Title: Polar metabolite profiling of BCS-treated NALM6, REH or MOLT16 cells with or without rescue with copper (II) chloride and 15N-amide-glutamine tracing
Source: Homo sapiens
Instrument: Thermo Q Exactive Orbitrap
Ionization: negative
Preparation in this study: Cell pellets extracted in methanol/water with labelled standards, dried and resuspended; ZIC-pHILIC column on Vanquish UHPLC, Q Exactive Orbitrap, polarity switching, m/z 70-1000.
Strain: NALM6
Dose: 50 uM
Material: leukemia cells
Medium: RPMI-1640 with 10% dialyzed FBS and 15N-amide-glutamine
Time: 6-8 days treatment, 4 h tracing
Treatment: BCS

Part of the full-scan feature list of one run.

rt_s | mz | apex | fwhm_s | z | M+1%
1130 | 931.025 | 1.6e5 | 6 | - | -
1130 | 122.973 | 1.3e5 | 7 | - | -
1131 | 266.929 | 3.6e5 | 21 | - | -
1131 | 122.974 | 2.5e5 | 10 | - | -
1131 | 200.958 | 1.3e5 | 12 | - | -
1131 | 240.951 | 1.2e5 | 6 | - | -
1133 | 124.003 | 4.0e5 | 10 | - | -
1133 | 122.964 | 3.2e5 | 6 | - | -
1133 | 228.917 | 1.9e5 | 6 | - | -
1133 | 944.353 | 1.8e5 | 6 | - | -
1133 | 951.187 | 1.4e5 | 10 | - | -
1133 | 87.045 | 1.3e5 | 18 | - | -
1134 | 909.035 | 2.7e5 | 9 | - | -
1134 | 825.060 | 2.4e5 | 7 | - | -
1134 | 294.773 | 2.0e5 | 11 | - | -
1134 | 732.428 | 1.8e5 | 13 | - | -
1134 | 103.414 | 1.5e5 | 6 | - | -
1136 | 237.933 | 5.9e5 | 26 | - | -
1136 | 122.933 | 2.6e5 | 20 | - | -
1136 | 860.715 | 2.3e5 | 7 | - | -
1136 | 896.035 | 2.2e5 | 6 | - | -
1136 | 140.935 | 2.0e5 | 6 | - | -
1136 | 102.991 | 1.4e5 | 10 | - | -
1136 | 271.946 | 1.2e5 | 4 | - | -
1137 | 185.977 | 6.0e5 | 30 | - | -
1137 | 188.931 | 4.6e5 | 10 | - | -
1137 | 760.754 | 4.3e5 | 26 | - | -
1137 | 306.922 | 3.3e5 | 13 | - | -
1137 | 790.073 | 2.7e5 | 6 | - | -
1137 | 384.876 | 2.0e5 | 6 | - | -
1137 | 211.954 | 1.6e5 | 9 | - | -
1137 | 293.920 | 1.5e5 | 7 | - | -
1137 | 601.806 | 1.3e5 | 9 | - | -
1137 | 506.794 | 1.2e5 | 6 | - | -
1139 | 873.378 | 1.0e6 | 32 | - | -
1139 | 416.947 | 3.8e5 | 6 | - | -
1139 | 228.917 | 3.6e5 | 8 | - | -
1139 | 673.795 | 3.0e5 | 9 | - | -
1139 | 456.940 | 2.2e5 | 3 | - | -
1139 | 417.903 | 1.8e5 | 4 | - | -
1139 | 76.200 | 1.8e5 | 10 | - | -
1139 | 368.070 | 1.3e5 | 6 | - | -
1139 | 367.859 | 1.3e5 | 7 | - | -
1139 | 386.881 | 1.2e5 | 9 | - | -
1139 | 322.888 | 1.1e5 | 6 | - | -
1140 | 228.844 | 2.8e5 | 8 | - | -
1140 | 440.836 | 1.2e5 | 10 | - | -
1140 | 189.944 | 1.8e6 | 33 | - | -
1140 | 228.944 | 1.1e6 | 27 | - | -
1140 | 845.224 | 7.1e5 | 14 | - | -
1140 | 246.898 | 6.6e5 | 27 | - | -
1140 | 633.796 | 6.5e5 | 19 | - | -
1140 | 243.980 | 4.3e5 | 16 | - | -
1140 | 122.974 | 3.9e5 | 4 | - | -
1140 | 162.908 | 3.3e5 | 6 | - | -
1140 | 288.888 | 2.7e5 | 10 | - | -
1140 | 458.827 | 2.7e5 | 26 | - | -
1140 | 146.988 | 2.7e5 | 9 | - | -
1140 | 334.870 | 2.6e5 | 7 | - | -
1140 | 400.833 | 2.4e5 | 13 | - | -
1140 | 866.721 | 2.2e5 | 9 | - | -
1140 | 349.390 | 2.0e5 | 9 | - | -
1140 | 83.726 | 2.0e5 | 29 | - | -
1140 | 82.087 | 2.0e5 | 12 | - | -
1140 | 188.873 | 2.0e5 | 6 | - | -
1140 | 334.739 | 1.8e5 | 6 | - | -
1140 | 400.661 | 1.6e5 | 6 | - | -
1140 | 348.058 | 1.4e5 | 13 | - | -
1141 | 378.886 | 3.2e5 | 7 | - | -
1141 | 294.882 | 1.6e5 | 14 | - | -
1141 | 272.922 | 2.0e6 | 12 | - | -
1141 | 507.836 | 1.7e6 | 25 | 1 | 44
1141 | 162.954 | 1.1e6 | 17 | - | -
1141 | 732.092 | 1.1e6 | 22 | - | -
1141 | 162.968 | 1.0e6 | 30 | - | -
1141 | 719.764 | 9.8e5 | 25 | 1 | 30
1141 | 547.829 | 9.7e5 | 23 | - | -
1141 | 164.979 | 7.9e5 | 39 | - | -
1141 | 163.016 | 6.5e5 | 30 | - | -
1141 | 124.003 | 5.3e5 | 6 | - | -
1141 | 228.948 | 5.0e5 | 18 | - | -
1141 | 392.855 | 4.7e5 | 14 | - | -
1141 | 226.019 | 4.6e5 | 22 | - | -
1141 | 79.865 | 4.2e5 | 6 | - | -
1141 | 944.355 | 2.7e5 | 6 | - | -
1141 | 356.904 | 2.7e5 | 6 | - | -
1141 | 270.962 | 2.5e5 | 12 | - | -
1141 | 189.009 | 2.4e5 | 30 | - | -
1141 | 403.877 | 2.1e5 | 9 | - | -
1141 | 489.854 | 1.8e5 | 16 | - | -
1141 | 228.914 | 1.8e5 | 6 | - | -
1141 | 634.298 | 1.8e5 | 9 | - | -
1141 | 485.854 | 1.2e5 | 7 | - | -
1143 | 526.829 | 1.8e6 | 21 | 1 | 11
1143 | 825.729 | 1.7e6 | 26 | 1 | 45
1143 | 666.281 | 1.6e6 | 16 | - | -
1143 | 683.440 | 1.1e6 | 19 | - | -
1143 | 256.927 | 1.1e6 | 26 | - | -
1143 | 482.872 | 9.1e5 | 24 | - | -
1143 | 190.956 | 8.3e5 | 35 | - | -
